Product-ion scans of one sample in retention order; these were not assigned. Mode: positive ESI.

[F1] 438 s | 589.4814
picco 157.0988: 16, picco 173.1316: 18, picco 175.1100: 18, picco 191.1418: 100, picco 192.1441: 20, picco 215.1419: 20, picco 233.1555: 12, picco 254.2484: 29, picco 272.2584: 12, picco 589.4784: 61

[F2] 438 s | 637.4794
picco 197.1296: 3, picco 213.1663: 2, picco 369.2400: 20, picco 371.2526: 8, picco 372.2606: 5, picco 634.4512: 8, picco 635.4100: 3, picco 635.4651: 4, picco 637.4793: 100

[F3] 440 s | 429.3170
picco 429.3184: 100

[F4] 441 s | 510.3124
picco 248.1650: 53, picco 249.1678: 13, picco 398.1907: 8, picco 510.3125: 100

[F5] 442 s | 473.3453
picco 473.3448: 100

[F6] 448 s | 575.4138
picco 198.2202: 5, picco 240.2323: 96, picco 241.2348: 21, picco 242.2388: 5, picco 258.2439: 23, picco 259.2462: 5, picco 573.4019: 7, picco 575.4146: 100

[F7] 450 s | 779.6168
picco 227.1429: 13, picco 319.2433: 7, picco 333.2782: 18, picco 334.2817: 6, picco 335.2370: 7, picco 337.2525: 27, picco 411.3275: 100, picco 412.3294: 38, picco 413.3358: 7, picco 777.5626: 48

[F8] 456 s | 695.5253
picco 195.1133: 5, picco 245.1523: 8, picco 331.2596: 9, picco 363.2505: 8, picco 511.3799: 7, picco 525.3932: 6, picco 693.4833: 18, picco 695.5228: 100

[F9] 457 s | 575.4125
picco 574.3229: 5, picco 575.4125: 100

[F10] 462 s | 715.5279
picco 151.0759: 3, picco 259.1292: 3, picco 327.2333: 4, picco 383.2578: 54, picco 384.2547: 13, picco 385.2669: 4, picco 713.5150: 4, picco 715.5285: 100

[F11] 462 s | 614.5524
picco 177.1650: 5, picco 183.1211: 5, picco 282.2802: 100, picco 283.2837: 14, picco 300.2927: 18, picco 313.2536: 5, picco 611.5236: 30, picco 612.5239: 27, picco 614.5553: 14

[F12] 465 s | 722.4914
picco 439.2034: 17, picco 495.2663: 90, picco 496.2694: 33, picco 551.3287: 100, picco 552.3322: 39, picco 607.3917: 89, picco 608.3942: 39, picco 663.4534: 54, picco 664.4566: 27, picco 685.4362: 36

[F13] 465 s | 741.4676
picco 439.2047: 17, picco 495.2656: 80, picco 496.2719: 26, picco 551.3292: 100, picco 552.3328: 26, picco 607.3916: 87, picco 608.3943: 41, picco 609.3972: 14, picco 663.4528: 56, picco 664.4550: 31

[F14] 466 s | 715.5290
picco 215.1430: 2, picco 327.2250: 3, picco 332.2672: 3, picco 355.2624: 5, picco 383.2142: 3, picco 383.2554: 47, picco 384.2591: 11, picco 385.2674: 4, picco 713.5854: 6, picco 715.5296: 100

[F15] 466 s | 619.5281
picco 287.9463: 28, picco 415.9755: 37, picco 455.9839: 42, picco 475.9909: 28, picco 477.9897: 48, picco 540.0035: 100, picco 558.0126: 60, picco 619.5244: 56

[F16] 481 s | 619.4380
picco 477.9886: 9, picco 540.0002: 12, picco 619.4396: 100

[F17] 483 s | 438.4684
picco 158.1538: 1, picco 368.3893: 11, picco 369.3928: 4, picco 370.3983: 1, picco 438.4683: 100

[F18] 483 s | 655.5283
picco 653.5024: 1, picco 655.5278: 100

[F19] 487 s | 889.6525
picco 887.6589: 4, picco 889.6521: 100

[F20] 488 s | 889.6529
picco 887.6630: 1, picco 889.6526: 100

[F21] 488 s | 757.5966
picco 149.1333: 4, picco 356.2928: 6, picco 755.5577: 8, picco 757.5948: 100

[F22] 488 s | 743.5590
picco 327.1468: 5, picco 411.2861: 45, picco 412.2899: 8, picco 413.2916: 5, picco 741.3704: 5, picco 741.5344: 4, picco 741.5914: 12, picco 743.5626: 100

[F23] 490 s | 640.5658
picco 170.1525: 7, picco 184.1693: 6, picco 308.2962: 100, picco 309.2998: 17, picco 310.3116: 49, picco 637.5415: 5

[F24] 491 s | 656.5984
picco 324.3280: 88, picco 325.3320: 16, picco 342.3386: 100, picco 343.3415: 31

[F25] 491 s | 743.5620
picco 263.2047: 5, picco 369.2361: 7, picco 411.2849: 39, picco 412.2911: 8, picco 741.5770: 47, picco 743.5608: 100

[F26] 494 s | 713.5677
picco 710.5538: 2, picco 711.4335: 1, picco 711.6361: 1, picco 713.5680: 100

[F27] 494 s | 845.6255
picco 293.1613: 1, picco 843.6926: 1, picco 845.6293: 100

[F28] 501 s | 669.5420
picco 669.3535: 2, picco 669.5424: 100

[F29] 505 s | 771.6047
picco 769.6708: 5, picco 771.6088: 100

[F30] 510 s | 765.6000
picco 595.4628: 14, picco 596.4821: 9, picco 609.4868: 19, picco 610.4893: 6, picco 765.6016: 100

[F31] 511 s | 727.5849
picco 725.5642: 4, picco 727.5811: 100

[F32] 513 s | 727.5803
picco 724.5585: 3, picco 725.5620: 5, picco 727.5817: 100

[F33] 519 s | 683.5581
picco 683.4768: 3, picco 683.5571: 100

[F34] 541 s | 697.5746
picco 697.4058: 3, picco 697.5738: 100

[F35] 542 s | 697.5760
picco 697.5772: 100

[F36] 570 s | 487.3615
picco 487.3604: 100

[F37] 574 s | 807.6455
picco 475.3749: 4, picco 595.4552: 7, picco 609.4851: 7, picco 610.4814: 8, picco 807.6462: 100

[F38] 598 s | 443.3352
picco 443.3363: 100

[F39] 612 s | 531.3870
picco 531.3881: 100

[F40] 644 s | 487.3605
picco 487.3611: 100

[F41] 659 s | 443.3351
picco 443.3349: 100

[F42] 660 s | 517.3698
picco 155.0689: 3, picco 307.1495: 3, picco 515.2884: 3, picco 515.3415: 4, picco 517.3702: 100

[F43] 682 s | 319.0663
picco 162.9733: 77, picco 180.9844: 100, picco 198.9933: 45, picco 200.0047: 9, picco 240.9872: 8, picco 244.8608: 8, picco 259.0599: 11, picco 260.0664: 7, picco 275.1161: 8, picco 277.0768: 10

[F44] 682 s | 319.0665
picco 162.9738: 54, picco 180.9850: 100, picco 195.0485: 9, picco 198.9934: 44, picco 200.0109: 9, picco 229.0520: 10, picco 241.0544: 8, picco 258.0679: 9, picco 259.0665: 15, picco 275.1156: 12

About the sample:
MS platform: maXis
This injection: run type: standard; material: synthetic acyl ester mixture with fatty acid C22:4; method: LC-MS/MS, maXis Q-ToF, positive mode
Project: Synthetic mixtures of acyl esters
